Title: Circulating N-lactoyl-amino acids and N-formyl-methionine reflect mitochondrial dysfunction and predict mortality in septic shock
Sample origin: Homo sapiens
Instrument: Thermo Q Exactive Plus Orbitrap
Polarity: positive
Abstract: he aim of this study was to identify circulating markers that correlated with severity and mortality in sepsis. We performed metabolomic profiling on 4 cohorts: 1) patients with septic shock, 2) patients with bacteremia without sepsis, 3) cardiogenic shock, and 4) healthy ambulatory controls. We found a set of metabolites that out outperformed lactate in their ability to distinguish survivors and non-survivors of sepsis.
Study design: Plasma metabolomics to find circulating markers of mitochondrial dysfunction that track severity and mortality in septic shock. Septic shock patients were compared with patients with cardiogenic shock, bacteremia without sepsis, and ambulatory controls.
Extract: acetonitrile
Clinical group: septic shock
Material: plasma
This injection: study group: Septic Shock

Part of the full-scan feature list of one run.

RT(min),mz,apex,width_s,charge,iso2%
3.02,305.086,1.5e6,11,1,-
3.02,562.343,1.4e6,20,2,-
3.02,283.104,1.3e6,11,1,-
3.02,122.081,7.2e5,24,-,-
3.02,246.109,5.5e5,10,-,-
3.02,324.059,4.2e5,12,1,-
3.02,136.062,2.5e5,11,-,-
3.02,125.071,2.1e5,24,-,-
3.02,430.295,1.6e5,11,-,-
3.02,851.337,1.5e5,18,1,-
3.02,528.263,1.3e5,10,-,-
3.02,757.399,8.1e4,8,-,-
3.02,178.086,6.7e4,11,-,-
3.02,591.316,6.6e4,16,-,-
3.04,540.330,1.2e6,18,-,-
3.04,292.022,1.4e5,14,-,-
3.04,605.236,9.7e4,14,-,-
3.04,145.076,9.0e4,16,-,-
3.04,101.071,8.6e4,45,-,-
3.06,583.757,1.9e5,11,-,-
3.06,341.157,1.9e5,12,-,-
3.06,299.237,1.1e5,10,-,-
3.06,263.103,1.1e5,25,-,-
3.08,279.132,5.5e5,7,1,-
3.08,295.106,7.6e4,7,-,-
3.10,257.149,6.0e5,12,1,-
3.10,286.188,2.6e5,8,-,-
3.10,405.128,2.6e5,5,-,-
3.10,759.286,1.9e5,28,-,-
3.10,608.342,1.8e5,5,1,-
3.10,174.103,1.4e5,7,-,-
3.10,528.316,1.4e5,12,1,-
3.10,441.124,1.4e5,5,-,-
3.10,586.359,1.3e5,19,-,-
3.10,247.133,1.0e5,10,-,-
3.10,383.146,7.9e4,5,-,-
3.10,200.997,7.5e4,22,-,-
3.10,533.272,7.4e4,8,-,-
3.10,286.223,7.4e4,8,-,-
3.10,216.123,7.1e4,10,-,-
3.10,494.285,6.5e4,25,-,-
3.12,295.066,1.0e6,5,-,-
3.12,584.858,9.5e5,21,-,-
3.12,305.197,5.7e5,6,1,-
3.12,308.183,2.3e5,11,1,-
3.12,200.054,2.2e5,5,-,-
3.12,269.126,2.0e5,7,-,-
3.12,104.992,1.9e5,13,-,-
3.12,181.010,1.7e5,5,-,-
3.12,199.001,1.7e5,25,-,-
3.12,160.025,1.3e5,5,-,-
3.12,286.216,1.2e5,12,-,-
3.12,224.029,7.2e4,5,-,-
3.12,430.162,6.7e4,20,-,-
3.14,138.043,4.8e5,7,-,-
3.14,273.084,3.3e5,7,-,-
3.14,226.069,1.6e5,6,-,-
3.14,182.104,1.4e5,5,-,-
3.14,181.061,1.1e5,10,-,-
3.14,195.099,1.0e5,5,-,-
3.16,257.113,1.1e6,7,-,-
3.18,274.201,1.2e6,11,1,-
3.18,360.166,7.5e5,5,1,-
3.18,396.162,5.5e5,5,-,-
3.18,158.118,4.7e5,5,-,-
3.18,370.208,3.8e5,8,-,-
3.18,251.102,2.6e5,7,-,-
3.18,186.076,2.5e5,8,-,-
3.18,563.380,2.3e5,9,-,-
3.18,267.009,2.3e5,7,-,-
3.18,454.618,1.5e5,9,-,-
3.18,585.861,1.5e5,14,-,-
3.18,481.218,1.0e5,14,-,-
3.18,337.142,7.3e4,27,-,-
3.20,113.035,1.4e6,7,-,-
3.20,114.024,1.0e6,6,-,-
3.20,152.022,7.0e5,11,-,-
3.20,360.203,6.4e5,5,-,-
3.20,333.246,5.4e5,13,-,-
3.20,456.311,4.5e5,11,1,-
3.20,498.645,3.9e5,18,3,-
3.20,245.077,2.8e5,9,-,-
3.20,114.038,2.6e5,12,-,-
3.20,193.163,2.5e5,6,-,-
3.20,303.109,2.2e5,6,-,-
3.20,245.027,1.8e5,12,-,-
3.20,600.346,1.7e5,8,-,-
3.20,695.926,1.5e5,13,-,-
3.20,96.922,1.4e5,16,-,-
3.20,765.333,1.3e5,12,-,-
3.20,74.710,8.0e4,9,-,-
3.22,483.635,7.9e5,7,3,-
3.22,114.148,3.6e5,13,-,-
3.22,307.066,2.9e5,6,-,-
3.22,673.913,2.5e5,13,-,-
3.22,439.943,9.8e4,8,-,-
3.24,86.071,3.5e5,6,-,-
3.24,454.283,2.1e5,7,-,-
3.24,297.122,1.7e5,6,-,-
3.26,100.076,1.3e6,13,-,-
3.26,371.167,8.4e5,10,-,-
3.26,673.412,6.4e5,13,-,-
3.26,258.108,4.4e5,10,-,-
3.26,99.043,4.4e5,9,-,-
3.26,513.654,1.9e5,13,-,-
3.26,258.116,1.4e5,9,-,-
3.26,213.134,1.3e5,9,-,-
3.26,485.293,1.3e5,13,-,-
3.28,716.435,1.2e6,14,2,-
3.28,208.133,8.2e5,10,-,-
3.28,498.310,5.7e5,15,-,-
3.28,82.945,1.8e5,14,-,-
3.28,285.189,1.5e5,15,-,-
3.28,268.104,1.5e5,12,-,-
3.30,114.060,1.4e6,12,-,-
3.30,114.059,1.4e6,6,-,-
3.30,226.082,8.3e5,13,-,-
3.30,738.448,6.0e5,18,2,-
3.30,760.461,4.8e5,10,2,-
3.30,302.196,4.5e5,10,-,-
3.30,468.959,3.3e5,12,3,-
3.30,153.058,2.1e5,14,-,-
3.32,115.073,1.0e6,12,-,-
3.32,112.050,7.7e5,13,-,-
3.32,279.131,4.2e5,8,-,-
3.32,527.661,3.8e5,17,3,-
3.32,80.948,3.0e5,25,-,-
3.32,155.093,1.7e5,13,-,-
3.32,607.874,1.6e5,26,-,-
3.32,71.048,1.3e5,13,-,-
3.32,287.139,9.3e4,12,-,-
3.34,330.227,9.6e5,13,1,-
3.34,284.186,8.9e5,16,-,-
3.34,113.405,7.3e5,9,-,-
3.34,114.734,7.3e5,6,-,-
3.34,512.985,5.2e5,16,3,-
3.34,114.086,4.0e5,7,-,-
3.34,425.189,3.6e5,5,-,-
3.34,124.087,3.5e5,84,-,-
3.34,366.152,3.5e5,6,-,-
3.34,484.290,3.3e5,31,-,-
3.34,782.474,3.0e5,14,2,-
3.34,200.074,2.0e5,9,-,-
3.34,804.988,1.8e5,5,-,-
3.34,475.171,1.7e5,19,-,-
3.34,102.066,1.0e5,8,-,-
3.34,79.450,8.3e4,5,-,-
3.36,272.186,5.1e5,13,1,-
3.36,542.336,2.9e5,11,3,-
3.36,255.145,2.6e5,11,-,-
3.36,285.123,2.6e5,18,-,-
3.36,113.985,2.0e5,5,-,-
3.36,356.193,1.3e5,7,-,-
3.36,597.364,1.1e5,10,-,-
3.36,758.569,1.0e5,16,-,-
3.38,114.027,6.3e5,13,-,-
3.38,557.012,2.2e5,13,3,-
3.38,826.500,8.4e4,16,-,-
3.40,167.045,2.6e5,10,-,-
3.42,180.088,4.7e5,11,1,-
3.42,248.128,1.8e5,8,-,-
3.42,269.074,1.7e5,8,-,-
3.42,168.053,7.7e4,6,-,-
3.42,178.107,7.7e4,7,-,-
3.42,278.069,7.2e4,8,-,-
3.42,286.127,6.5e4,7,-,-
3.44,229.082,6.3e5,7,1,-
3.44,133.050,3.5e5,10,-,-
3.44,585.271,3.1e5,8,1,-
3.44,210.134,3.0e5,8,-,-
3.44,157.061,2.8e5,10,-,-
3.44,211.071,2.8e5,7,-,-
3.44,156.077,2.5e5,7,-,-
3.44,514.337,2.1e5,11,-,-
3.44,97.028,2.1e5,10,-,-
3.44,85.028,2.0e5,11,-,-
3.44,299.237,1.7e5,13,-,-
3.44,160.097,1.4e5,7,-,-
3.44,328.212,1.4e5,14,-,-
3.44,114.128,1.4e5,6,-,-
3.44,285.258,1.3e5,8,-,-
3.44,351.066,1.1e5,8,-,-
3.44,165.087,9.8e4,6,-,-
3.44,317.248,9.7e4,12,-,-
3.44,181.086,9.6e4,6,-,-
3.44,426.321,8.1e4,12,-,-
3.44,203.110,8.0e4,7,-,-
3.44,177.066,7.2e4,43,-,-
3.46,257.150,1.3e6,10,1,-
3.46,100.112,1.1e6,5,-,-
3.46,137.071,7.2e5,40,1,-
3.46,240.071,5.9e5,22,-,-
3.46,194.118,4.4e5,21,1,-
3.46,181.061,4.3e5,10,-,-
3.46,251.103,2.7e5,10,1,-
3.46,160.133,2.0e5,16,-,-
3.46,201.087,1.3e5,7,-,-
3.46,223.097,1.2e5,10,-,-
3.46,261.183,8.4e4,7,-,-
3.46,83.086,7.7e4,6,-,-
